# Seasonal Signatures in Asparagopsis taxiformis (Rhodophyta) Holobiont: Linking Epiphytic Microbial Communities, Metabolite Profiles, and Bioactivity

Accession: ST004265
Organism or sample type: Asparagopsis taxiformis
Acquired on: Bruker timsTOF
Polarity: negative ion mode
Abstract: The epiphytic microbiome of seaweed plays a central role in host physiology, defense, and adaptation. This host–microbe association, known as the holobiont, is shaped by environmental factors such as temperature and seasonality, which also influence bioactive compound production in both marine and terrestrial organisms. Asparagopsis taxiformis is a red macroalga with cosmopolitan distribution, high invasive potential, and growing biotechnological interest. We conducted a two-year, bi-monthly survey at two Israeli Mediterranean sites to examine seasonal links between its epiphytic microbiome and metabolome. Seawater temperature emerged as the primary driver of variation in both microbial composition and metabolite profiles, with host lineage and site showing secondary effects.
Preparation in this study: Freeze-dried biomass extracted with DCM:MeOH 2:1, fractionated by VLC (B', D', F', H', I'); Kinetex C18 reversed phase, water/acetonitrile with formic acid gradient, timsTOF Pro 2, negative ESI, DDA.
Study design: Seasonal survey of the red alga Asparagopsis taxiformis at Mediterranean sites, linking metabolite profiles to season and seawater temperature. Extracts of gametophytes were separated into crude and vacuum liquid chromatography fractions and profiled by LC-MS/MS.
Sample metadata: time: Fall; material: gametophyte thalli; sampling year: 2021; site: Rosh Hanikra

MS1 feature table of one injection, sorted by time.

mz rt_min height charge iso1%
205.0355 0.41 2.8e4 - -
178.8444 0.41 2.3e4 - -
180.8424 0.41 2.0e4 - -
222.9250 0.44 1.2e5 - -
224.9230 0.44 1.2e5 - -
141.0175 0.44 2.9e4 - -
219.0150 0.44 1.7e4 - -
244.9096 0.44 1.2e4 - -
116.9832 0.44 1.2e4 - -
246.9073 0.44 1.0e4 - -
175.0249 0.44 9.5e3 - -
182.8251 0.48 3.3e5 - -
180.8272 0.48 1.7e5 - -
184.8230 0.48 1.6e5 - -
284.7339 0.48 7.4e4 - -
160.8431 0.48 7.4e4 - -
286.7323 0.48 7.2e4 - -
177.8697 0.48 6.4e4 - -
274.8225 0.48 6.3e4 - -
276.8205 0.48 6.2e4 - -
279.7783 0.48 4.8e4 - -
281.7761 0.48 4.6e4 - -
158.8452 0.48 3.4e4 - -
162.8411 0.48 3.2e4 - -
175.8717 0.48 3.2e4 - -
199.9931 0.48 3.1e4 - -
179.8676 0.48 3.0e4 - -
201.9909 0.48 2.8e4 - -
272.8245 0.48 2.5e4 - -
203.0199 0.48 2.5e4 - -
281.9171 0.48 2.5e4 - -
282.7355 0.48 2.4e4 - -
278.8183 0.48 2.2e4 - -
135.0301 0.48 1.6e4 - -
162.9203 0.48 1.6e4 - -
160.9222 0.48 1.6e4 - -
270.9113 0.48 1.6e4 - -
279.9193 0.48 1.4e4 - -
118.9987 0.48 1.1e4 - -
201.0042 0.48 1.0e4 - -
100.9881 0.48 9.6e3 - -
221.0304 0.48 8.7e3 - -
248.8148 0.48 8.5e3 - -
137.0094 0.48 8.1e3 - -
172.8432 0.50 1.1e7 1 1
170.8451 0.50 5.4e6 1 1
216.8332 0.50 3.2e6 1 2
214.8352 0.50 1.6e6 1 2
262.8387 0.50 6.2e5 - -
260.8409 0.50 3.0e5 - -
264.8368 0.50 3.0e5 - -
128.8934 0.50 1.9e5 - -
244.8282 0.50 1.7e5 - -
262.8218 0.50 1.6e5 - -
264.8196 0.50 1.6e5 - -
126.8953 0.50 1.3e5 - -
242.8304 0.50 9.5e4 - -
246.8261 0.50 8.0e4 - -
348.7546 0.50 7.5e4 - -
350.7523 0.50 7.2e4 - -
230.8114 0.50 6.8e4 - -
228.8136 0.50 6.8e4 - -
270.8438 0.50 5.7e4 1 22
222.9075 0.50 5.7e4 - -
220.9095 0.50 5.5e4 - -
344.7630 0.50 5.0e4 - -
342.7649 0.50 5.0e4 - -
346.7375 0.50 4.8e4 - -
348.7352 0.50 4.7e4 - -
130.8906 0.50 4.7e4 - -
420.7786 0.50 4.2e4 - -
434.6734 0.50 4.2e4 - -
418.7809 0.50 4.0e4 - -
268.8280 0.50 3.7e4 - -
218.8490 0.50 3.7e4 - -
284.8231 0.50 3.6e4 - -
346.7580 0.50 3.6e4 - -
390.7508 0.50 3.6e4 - -
310.8250 0.50 3.3e4 - -
308.8268 0.50 3.3e4 - -
204.9143 0.50 2.8e4 - -
268.8459 0.50 2.8e4 - -
332.7271 0.50 2.7e4 - -
294.7620 0.50 2.6e4 - -
206.9123 0.50 2.6e4 - -
364.7479 0.50 2.6e4 - -
110.9758 0.50 2.5e4 - -
202.8987 0.50 2.4e4 - -
334.7254 0.50 2.4e4 - -
366.7460 0.50 2.4e4 - -
352.7503 0.50 2.4e4 - -
344.7420 0.50 2.4e4 - -
204.8967 0.50 2.3e4 - -
304.8046 0.50 2.3e4 - -
270.8259 0.50 2.2e4 - -
266.8301 0.50 1.9e4 - -
282.8252 0.50 1.9e4 - -
220.8468 0.50 1.9e4 - -
240.8733 0.50 1.9e4 - -
247.9794 0.50 1.8e4 - -
388.7528 0.50 1.8e4 - -
394.7229 0.50 1.7e4 - -
286.8213 0.50 1.7e4 - -
306.8022 0.50 1.7e4 - -
392.7490 0.50 1.7e4 - -
350.7341 0.50 1.6e4 - -
240.8332 0.50 1.6e4 - -
164.9196 0.50 1.6e4 - -
142.9173 0.50 1.5e4 - -
340.7498 0.50 1.5e4 - -
188.9196 0.50 1.5e4 - -
192.8947 0.50 1.5e4 - -
538.6628 0.50 1.4e4 - -
318.7414 0.50 1.4e4 - -
416.7829 0.50 1.4e4 - -
130.9987 0.50 1.4e4 - -
150.9225 0.50 1.4e4 - -
190.8969 0.50 1.4e4 - -
238.8762 0.50 1.4e4 - -
190.9174 0.50 1.4e4 - -
148.9244 0.50 1.4e4 - -
268.8958 0.50 1.4e4 - -
292.7647 0.50 1.4e4 - -
166.9175 0.50 1.4e4 - -
422.7771 0.50 1.4e4 - -
399.7862 0.50 1.3e4 - -
412.7339 0.50 1.3e4 - -
224.8963 0.50 1.3e4 - -
320.7391 0.50 1.3e4 - -
401.7842 0.50 1.3e4 - -
140.9194 0.50 1.3e4 - -
392.7253 0.50 1.2e4 - -
536.6641 0.50 1.1e4 - -
103.0039 0.50 1.1e4 - -
238.9203 0.50 1.1e4 - -
115.0038 0.50 1.1e4 - -
221.9232 0.50 1.1e4 - -
219.9254 0.50 1.1e4 - -
300.9392 0.50 1.1e4 - -
342.8283 0.50 1.1e4 - -
486.6684 0.50 1.1e4 - -
234.9071 0.50 1.0e4 - -
160.9649 0.50 1.0e4 - -
298.9412 0.50 9.8e3 - -
302.8070 0.50 9.7e3 - -
326.8327 0.50 9.4e3 - -
178.9173 0.50 9.2e3 - -
176.9193 0.50 8.9e3 - -
238.8353 0.50 8.8e3 - -
236.9230 0.50 8.7e3 - -
316.8318 0.50 8.6e3 - -
184.9280 0.50 8.4e3 - -
396.7198 0.50 8.2e3 - -
354.8286 0.50 8.1e3 - -
126.9051 0.53 4.4e6 - -
380.7143 0.53 1.5e6 - -
220.8294 0.53 4.9e5 - -
324.7545 0.53 1.3e5 - -
326.7523 0.53 1.3e5 - -
588.6621 0.53 4.5e4 1 33
322.7565 0.53 4.5e4 - -
328.7504 0.53 4.2e4 - -
586.6645 0.53 3.2e4 - -
292.8142 0.53 2.9e4 - -
246.9908 0.53 2.9e4 - -
290.8166 0.53 2.8e4 - -
466.7670 0.53 2.7e4 - -
587.6659 0.53 2.3e4 - -
181.0539 0.53 1.8e4 - -
346.9276 0.53 1.4e4 - -
585.6680 0.53 1.4e4 - -
464.7689 0.53 1.3e4 - -
468.7651 0.53 1.3e4 - -
366.7645 0.53 1.1e4 - -
368.7625 0.53 1.1e4 - -
406.6785 0.53 1.0e4 - -
584.6672 0.53 1.0e4 - -
592.6579 0.53 8.7e3 - -
516.6773 0.53 8.4e3 - -
447.7726 0.53 8.1e3 - -
188.9055 0.56 1.5e4 - -
236.9071 0.56 1.3e4 - -
278.7163 0.56 9.4e3 - -
216.8012 0.56 9.2e3 - -
276.7996 0.59 9.3e4 - -
201.0257 0.59 4.1e4 1 18
238.9063 0.59 1.2e4 - -
186.9563 0.59 8.2e3 - -
174.9926 0.62 4.5e4 1 5
374.9926 0.62 1.2e4 - -
202.9878 0.62 1.1e4 - -
132.9821 0.62 9.7e3 - -
217.0034 0.65 2.2e5 1 7
173.0129 0.65 8.4e3 - -
360.8199 0.71 5.4e4 1 17
358.8219 0.71 2.8e4 - -
438.6496 0.76 2.7e4 - -
263.8353 0.76 2.5e4 - -
359.8237 0.76 1.4e4 - -
168.9466 0.76 1.2e4 - -
440.6451 0.76 1.0e4 - -
261.8386 0.79 2.7e4 - -
214.8938 0.83 1.2e5 1 5
309.8235 0.83 1.0e5 - -
212.8961 0.83 8.5e4 1 6
258.8437 0.92 6.2e5 1 4
256.8457 0.92 3.1e5 1 5
120.9117 0.92 8.1e3 - -
118.9138 0.93 9.0e3 - -
414.8492 3.75 8.1e3 - -
466.6645 4.25 9.3e3 - -
464.6664 4.35 1.0e4 - -
292.7645 4.44 9.1e3 - -
322.7575 4.51 9.2e3 - -
320.7594 4.54 8.7e3 - -
438.7305 4.56 1.7e4 1 25
294.7624 4.56 9.4e3 - -
476.6627 4.58 8.5e3 - -
560.6673 4.70 2.5e4 1 42
143.1078 4.70 2.0e4 1 9
562.6654 4.72 3.5e4 1 25
180.8271 4.75 1.1e4 - -
182.8250 4.79 1.9e4 - -
324.7277 4.89 1.2e4 - -
328.7233 4.91 4.7e4 1 4
326.7255 4.91 4.0e4 1 4
184.8229 4.91 9.8e3 - -
181.1346 5.05 1.7e5 1 10
602.6599 5.05 1.5e4 1 26
600.6622 5.05 1.1e4 1 45
384.8196 5.05 8.5e3 - -
374.8353 5.08 4.4e4 1 17
372.8372 5.08 2.2e4 - -
373.8389 5.08 1.2e4 - -
280.9113 5.16 9.5e4 1 30
497.7550 5.16 5.4e4 - -
279.9149 5.16 2.3e4 - -
498.7513 5.19 2.1e5 1 31
496.7536 5.19 7.3e4 - -
502.7474 5.19 6.9e4 1 9
480.7408 5.19 1.8e4 1 29
495.7570 5.19 1.6e4 - -
458.8928 5.29 9.7e3 1 29
162.8410 5.32 8.3e4 - -
160.8431 5.35 1.8e5 - -
158.8450 5.35 9.3e4 - -
368.6768 5.35 3.8e4 - -
239.0778 5.35 1.6e4 1 18
372.6727 5.38 2.4e5 1 3
370.6748 5.38 1.6e5 1 3
287.1870 5.38 2.7e4 1 17
422.7355 5.41 7.7e4 1 28
376.6687 5.41 3.6e4 1 4
420.7375 5.41 2.6e4 - -
426.7316 5.41 2.3e4 - -
421.7391 5.41 2.0e4 - -
418.1999 5.44 4.3e4 1 23
293.1762 5.47 7.9e4 1 21
157.1235 5.47 4.5e4 1 10
482.6735 5.47 4.0e4 - -
236.1056 5.47 2.7e4 1 18
484.6713 5.47 2.7e4 - -
480.6754 5.47 2.6e4 - -
221.1549 5.47 1.6e4 - -
598.6845 5.47 1.0e4 - -
460.6709 5.50 1.1e4 - -
164.0720 5.50 1.0e4 - -
492.5939 5.53 8.8e4 1 6
490.5961 5.53 4.6e4 - -
496.5902 5.53 4.4e4 1 6
488.5982 5.53 9.1e3 - -
452.6627 5.57 2.0e4 - -
454.6607 5.57 1.4e4 - -
426.8498 5.57 1.4e4 - -
277.1812 5.57 1.3e4 - -
388.8510 5.60 5.3e4 1 18
386.8530 5.60 2.8e4 - -
387.8547 5.60 1.5e4 - -
450.6636 5.60 1.3e4 - -
500.6842 5.60 1.1e4 - -
474.8357 5.63 9.0e3 - -
424.8702 5.65 1.6e4 1 17
422.8722 5.65 8.4e3 - -
496.6311 5.68 1.0e4 - -
524.6833 5.68 9.8e3 - -
400.6676 5.68 9.7e3 - -
494.6323 5.68 9.0e3 - -
496.6888 5.72 4.7e4 - -
494.6906 5.72 3.1e4 - -
498.6863 5.72 3.1e4 - -
528.5750 5.72 3.0e4 - -
534.5690 5.72 2.6e4 - -
540.6789 5.72 1.5e4 - -
538.6809 5.72 1.1e4 - -
542.6767 5.72 9.7e3 - -
492.6922 5.72 8.6e3 - -
530.5731 5.75 5.7e4 1 8
580.6976 5.75 2.6e4 1 25
540.5801 5.78 2.4e5 1 6
538.5822 5.78 1.7e5 1 5
536.5836 5.78 4.1e4 - -
544.5763 5.78 3.6e4 - -
532.7310 5.78 1.5e4 - -
530.7332 5.78 1.1e4 1 33
460.6545 5.78 8.7e3 - -
458.6563 5.78 8.6e3 - -
528.6786 5.78 8.3e3 - -
624.6484 5.81 8.6e5 1 30
219.1392 5.81 4.2e5 1 15
622.6505 5.81 2.8e5 - -
628.6447 5.81 2.7e5 1 8
623.6523 5.81 2.1e5 - -
406.8080 5.81 1.7e5 1 29
621.6542 5.81 6.4e4 - -
405.8116 5.81 3.9e4 - -
630.6933 5.81 8.1e3 - -
606.6380 5.84 1.1e5 1 31
580.6780 5.84 9.3e4 - -
394.7407 5.84 5.8e4 1 27
446.6557 5.84 5.3e4 1 4
604.6398 5.84 3.9e4 - -
610.6340 5.84 3.7e4 1 9
605.6416 5.84 2.9e4 - -
566.7310 5.84 2.4e4 - -
392.7426 5.84 2.1e4 - -
468.6577 5.84 1.8e4 - -
450.6519 5.84 1.7e4 - -
564.7331 5.84 1.6e4 - -
444.6580 5.84 1.6e4 - -
568.7290 5.84 1.5e4 - -
393.7442 5.84 1.3e4 - -
466.6603 5.84 1.3e4 - -
470.6560 5.84 1.2e4 - -
312.8183 5.84 1.0e4 - -
603.6436 5.84 9.4e3 - -
316.8124 5.84 8.2e3 - -
576.6811 5.87 5.7e5 1 24
574.6831 5.87 3.8e5 1 43
573.6868 5.87 1.0e5 - -
572.6851 5.87 9.7e4 - -
151.1129 5.87 3.8e4 1 13
571.6887 5.87 2.4e4 - -
179.1078 5.87 2.3e4 - -
398.7366 5.87 1.8e4 - -
314.8146 5.87 1.8e4 - -
514.6463 5.93 1.6e4 - -
516.6444 5.93 1.5e4 - -
558.6701 5.93 8.9e3 1 24
660.4997 5.99 9.9e3 1 23
610.6037 6.00 1.0e4 1 26
171.1392 6.03 9.8e4 1 11
195.1393 6.03 1.2e4 - -
536.8039 6.03 1.0e4 1 39
510.6682 6.07 1.2e4 - -
508.6704 6.07 8.7e3 - -
512.6661 6.07 8.1e3 - -
594.6752 6.10 3.1e4 1 29
812.5141 6.10 2.3e4 1 30
598.6704 6.10 1.0e4 - -
816.5101 6.10 1.0e4 1 15
218.9313 6.12 6.0e4 1 7
810.5163 6.12 1.1e4 1 53
277.1812 6.15 3.0e5 1 18
732.9392 6.15 2.0e4 1 23
546.7464 6.18 8.0e3 - -
460.6712 6.20 8.7e4 1 7
458.6732 6.20 5.6e4 1 7
464.6669 6.20 1.7e4 - -
456.6752 6.20 1.4e4 - -
316.8314 6.20 1.2e4 - -
590.6968 6.23 4.0e5 1 25
588.6988 6.23 2.6e5 1 45
587.7027 6.23 6.9e4 - -
586.7007 6.23 6.6e4 - -
594.6921 6.23 6.3e4 - -
394.7406 6.23 4.0e4 1 30
585.7046 6.23 1.4e4 - -
398.7370 6.23 1.4e4 - -
392.7426 6.23 1.4e4 - -
314.8148 6.23 1.0e4 - -
393.7441 6.23 1.0e4 - -
704.5571 6.26 1.7e4 1 27
644.6417 6.26 1.5e4 - -
646.6394 6.26 1.5e4 - -
702.5590 6.26 1.2e4 1 43
564.7157 6.26 1.1e4 - -
326.9066 6.29 3.0e4 1 12
324.9086 6.29 1.5e4 1 10
235.1216 6.29 1.3e4 - -
221.1548 6.29 1.2e4 - -
636.5810 6.32 1.6e4 1 30
828.5272 6.32 9.4e3 1 23
634.5840 6.32 9.3e3 1 49
826.5294 6.32 8.5e3 1 39
760.5156 6.34 9.8e4 1 30
758.5177 6.34 7.7e4 1 42
756.5198 6.34 3.3e4 1 61
764.5118 6.34 3.0e4 1 16
608.6901 6.34 1.6e4 1 28
188.9395 6.34 8.1e3 - -
